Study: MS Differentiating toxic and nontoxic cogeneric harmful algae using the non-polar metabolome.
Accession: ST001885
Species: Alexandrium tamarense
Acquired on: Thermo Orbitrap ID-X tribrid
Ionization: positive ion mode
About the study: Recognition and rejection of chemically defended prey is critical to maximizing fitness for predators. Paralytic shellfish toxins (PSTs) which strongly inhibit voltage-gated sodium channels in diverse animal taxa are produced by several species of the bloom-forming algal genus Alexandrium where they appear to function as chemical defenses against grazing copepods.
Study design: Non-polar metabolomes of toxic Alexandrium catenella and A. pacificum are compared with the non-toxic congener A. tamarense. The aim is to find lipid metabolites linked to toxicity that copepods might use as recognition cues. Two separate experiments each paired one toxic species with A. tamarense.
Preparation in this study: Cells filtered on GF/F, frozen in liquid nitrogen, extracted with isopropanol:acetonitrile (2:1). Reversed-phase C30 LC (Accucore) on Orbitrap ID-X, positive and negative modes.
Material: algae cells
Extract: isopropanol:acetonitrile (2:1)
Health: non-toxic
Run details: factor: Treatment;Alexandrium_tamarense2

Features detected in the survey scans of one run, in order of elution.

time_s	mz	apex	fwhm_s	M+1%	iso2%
148	578.409	2.2e6	9	33	-
148	498.452	1.7e6	4	30	-
148	608.473	1.7e6	3	36	-
148	538.431	1.5e6	3	34	-
148	583.364	1.3e6	3	-	-
148	481.425	1.2e6	4	-	-
148	650.463	9.8e5	3	44	-
148	641.381	9.3e5	4	61	-
148	636.426	9.0e5	5	42	-
148	802.583	8.7e5	7	54	-
148	714.494	3.4e6	3	43	10
148	719.449	3.2e6	3	48	10
148	696.526	2.6e6	4	40	-
148	866.578	1.9e6	3	65	-
148	818.578	1.5e6	4	51	-
148	604.457	1.3e6	3	30	-
148	619.418	1.3e6	5	-	-
148	609.413	8.7e5	3	-	-
148	960.633	8.7e5	4	47	34
148	499.361	6.7e5	3	-	-
148	641.441	6.2e5	2	-	-
149	681.434	5.2e6	3	47	11
149	742.526	2.7e6	3	56	-
149	526.483	1.2e6	9	37	-
149	878.614	1.1e6	3	80	-
149	746.520	1.0e6	3	41	-
149	494.405	9.6e5	4	-	-
149	664.478	4.8e6	3	32	9
149	760.572	4.2e6	3	57	14
149	888.599	3.8e6	7	62	22
149	904.593	2.9e6	6	57	16
149	902.395	1.2e6	3	43	-
149	883.570	1.2e6	3	39	-
149	564.447	1.2e6	4	27	-
149	910.556	1.1e6	3	65	-
149	656.452	9.2e5	5	-	-
149	642.494	8.5e5	5	30	-
149	409.452	7.9e5	3	-	-
149	568.530	7.1e5	8	45	-
149	920.688	6.2e5	2	44	-
150	713.462	2.4e6	3	44	83
150	770.557	2.4e6	3	46	11
150	784.572	1.7e6	3	45	16
150	804.562	1.4e6	7	61	-
150	484.436	1.1e6	7	31	-
150	512.467	9.7e5	9	31	-
150	614.463	8.8e5	6	46	-
150	760.536	7.5e5	4	42	-
150	816.599	6.4e5	7	44	-
151	886.583	2.8e6	7	61	-
151	705.434	2.4e6	3	45	-
151	520.421	9.3e5	4	-	-
151	473.431	7.7e5	7	-	-
151	496.472	6.8e5	8	44	-
151	652.500	2.8e6	4	32	-
151	404.373	1.6e6	4	21	-
151	684.542	6.9e5	10	37	-
151	407.313	6.6e5	4	-	-
152	409.329	4.0e6	3	31	-
152	964.650	2.1e6	3	58	18
152	600.447	1.9e6	3	25	54
152	786.552	1.6e6	8	49	-
152	756.541	1.5e6	3	62	-
152	605.402	1.1e6	3	42	42
152	317.248	1.0e6	3	28	-
152	628.478	7.6e5	4	-	-
152	832.594	1.3e6	11	-	-
152	854.614	1.2e6	3	54	-
152	625.425	9.7e5	4	38	-
152	868.570	8.8e5	8	-	-
152	848.588	8.1e5	8	-	-
152	476.395	7.8e5	3	-	-
152	568.494	7.6e5	10	-	-
152	405.213	7.5e5	13	30	-
152	641.461	7.0e5	10	-	-
152	670.525	7.0e5	5	59	-
152	570.379	6.7e5	3	-	-
152	624.556	6.7e5	10	39	-
153	728.510	5.1e6	3	51	13
153	917.591	3.8e6	3	58	23
153	934.617	3.3e6	3	65	39
153	431.384	1.7e6	8	-	-
153	950.635	1.4e6	3	78	21
153	505.329	1.2e6	3	39	-
153	483.347	1.1e6	3	32	-
153	788.610	7.1e5	3	-	-
153	962.648	3.0e6	3	67	-
153	606.440	6.5e5	8	35	-
154	714.446	1.3e6	3	21	-
154	830.578	1.2e6	10	-	-
154	644.452	8.5e5	4	55	-
154	744.584	6.1e5	3	-	-
154	702.494	4.1e6	4	38	-
154	772.572	2.2e6	3	49	-
154	730.526	2.1e6	3	45	-
154	786.588	1.4e6	3	56	-
154	707.450	1.1e6	5	46	-
154	834.609	1.0e6	3	61	-
154	926.635	8.5e5	4	50	-
154	658.468	7.3e5	4	-	-
154	672.484	6.3e5	2	-	-
154	502.410	6.1e5	4	-	-
155	640.457	1.5e6	8	-	-
155	700.455	7.4e5	3	55	-
155	668.489	6.9e5	3	43	-
156	440.446	6.5e5	4	-	-
156	974.584	6.2e5	3	56	-
156	748.573	6.1e5	4	54	-
156	395.388	4.8e6	4	30	-
156	776.462	4.4e6	3	42	12
156	1875.070	1.1e6	2	108	51
156	652.478	7.4e5	6	-	-
157	412.415	1.9e6	4	33	-
157	564.447	1.3e6	3	37	-
157	706.526	9.2e5	4	47	-
157	828.547	7.5e5	2	62	-
157	463.415	7.2e5	5	-	-
157	725.521	6.4e5	3	105	-
157	678.494	4.9e6	4	38	11
157	776.438	4.7e6	3	33	37
157	767.509	2.1e6	3	61	101
157	436.342	1.7e6	3	39	-
157	458.399	1.6e6	5	32	-
157	293.248	1.4e6	3	19	-
157	852.599	1.1e6	6	63	-
157	703.508	8.5e5	3	95	-
157	806.557	7.7e5	3	-	-
157	780.599	7.4e5	2	-	-
157	726.494	6.1e5	6	61	-
158	683.450	4.7e6	3	37	12
158	681.495	1.3e6	3	59	-
158	478.389	8.8e5	6	38	-
158	428.457	4.8e6	3	33	-
158	413.266	4.7e6	3	24	-
158	992.682	3.8e6	3	62	24
158	826.604	2.9e6	3	49	-
158	442.473	2.3e6	3	25	-
158	806.534	1.9e6	3	59	24
158	465.430	1.8e6	3	29	-
158	482.457	1.5e6	3	39	-
158	744.541	1.5e6	3	48	-
158	702.214	1.4e6	3	33	-
158	848.513	1.4e6	3	53	-
158	385.390	1.2e6	3	28	-
158	455.334	1.2e6	2	34	-
158	583.364	1.2e6	2	-	-
158	731.450	1.1e6	3	45	-
158	657.497	1.1e6	4	-	-
158	645.413	1.0e6	3	-	-
158	826.532	1.0e6	3	41	-
158	342.350	9.0e5	4	-	-
158	279.159	7.8e5	4	-	-
158	409.368	6.7e5	7	-	-
159	363.335	4.7e6	3	21	-
159	704.510	4.0e6	5	48	-
159	936.569	3.9e6	3	57	17
159	343.263	2.0e6	3	15	-
159	546.437	1.5e6	5	-	-
159	753.612	1.1e6	3	43	-
159	703.680	1.0e6	2	79	-
159	754.526	9.9e5	4	49	-
159	923.563	9.0e5	7	41	34
159	854.636	8.8e5	3	44	-
159	659.482	8.6e5	2	122	-
159	439.378	8.6e5	4	-	-
159	759.481	8.6e5	3	41	-
159	360.290	8.5e5	4	-	-
159	768.584	8.3e5	3	-	-
159	709.465	8.2e5	6	45	-
159	870.594	8.1e5	3	37	-
159	637.468	7.4e5	6	-	-
159	507.366	6.1e5	3	-	-
159	880.594	1.8e6	4	53	25
159	804.562	1.2e6	3	47	28
159	742.526	7.8e5	4	36	-
160	755.521	2.5e6	4	50	23
160	868.570	2.0e6	6	66	39
160	173.448	9.3e5	13	-	-
160	1018.647	9.0e5	4	65	-
160	990.703	8.4e5	4	84	-
160	1709.012	8.1e5	3	105	73
160	661.446	7.9e5	3	-	-
160	822.529	7.8e5	5	59	49
160	1884.058	7.6e5	5	93	76
160	834.610	7.1e5	3	44	-
160	1032.662	7.0e5	4	59	32
160	788.568	3.5e6	5	39	16
160	976.599	2.4e6	4	60	17
160	607.436	1.5e6	4	43	-
160	875.584	1.5e6	3	46	-
160	922.560	1.4e6	6	-	-
160	684.484	9.0e5	5	-	-
160	740.462	8.0e5	4	36	-
160	786.516	7.9e5	3	-	-
160	693.473	7.9e5	4	-	-
160	1879.604	7.8e5	3	98	-
161	766.583	3.8e6	3	47	-
161	846.609	3.6e6	8	62	18
161	798.588	2.9e6	6	51	-
161	812.604	2.4e6	5	53	11
